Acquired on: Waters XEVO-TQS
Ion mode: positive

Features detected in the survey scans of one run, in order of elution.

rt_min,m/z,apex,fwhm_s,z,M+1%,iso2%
5.59,608.509,1.1e8,51,-,-,-
5.59,609.725,9.6e7,47,-,-,-
5.59,145.688,2.6e7,63,-,-,-
5.59,610.685,2.6e7,43,-,-,-
5.59,146.072,2.3e7,90,-,-,-
5.59,611.069,2.0e7,47,-,-,-
5.59,146.200,1.7e7,82,-,-,-
5.59,626.750,1.1e7,39,-,-,-
5.59,626.814,9.4e6,35,-,-,-
5.59,172.826,8.4e6,16,-,-,-
5.62,147.160,1.3e8,100,-,-,-
5.62,58.833,3.0e7,149,-,-,-
5.62,145.944,2.4e7,94,-,-,-
5.62,195.164,2.1e7,12,-,-,-
5.62,195.036,1.8e7,24,-,-,-
5.62,194.652,1.6e7,12,-,-,-
5.62,194.588,1.5e7,14,-,-,-
5.62,147.544,1.1e7,49,-,-,-
5.62,103.700,1.0e7,45,-,-,-
5.62,103.572,8.8e6,14,-,-,-
5.62,103.636,8.6e6,39,-,-,-
5.66,147.224,8.6e7,92,-,-,-
5.66,145.624,2.8e7,80,-,-,-
5.66,145.816,2.5e7,84,-,-,-
5.66,147.352,2.2e7,86,-,-,-
5.66,194.972,2.1e7,18,-,-,-
5.66,194.908,2.0e7,18,-,-,-
5.66,194.844,1.9e7,18,-,-,-
5.66,195.100,1.8e7,16,-,-,-
5.66,195.228,1.6e7,20,-,-,-
5.66,194.780,1.6e7,14,-,-,-
5.66,194.716,1.6e7,14,-,-,-
5.66,532.727,9.0e6,24,-,-,-
5.69,145.240,1.3e8,212,-,-,-
5.69,147.288,5.1e7,88,-,-,-
5.69,59.217,2.6e7,102,-,-,-
5.69,145.752,2.5e7,90,-,-,-
5.69,146.136,2.2e7,82,-,-,-
5.69,147.480,1.1e7,47,-,-,-
5.69,532.983,8.9e6,12,-,-,-
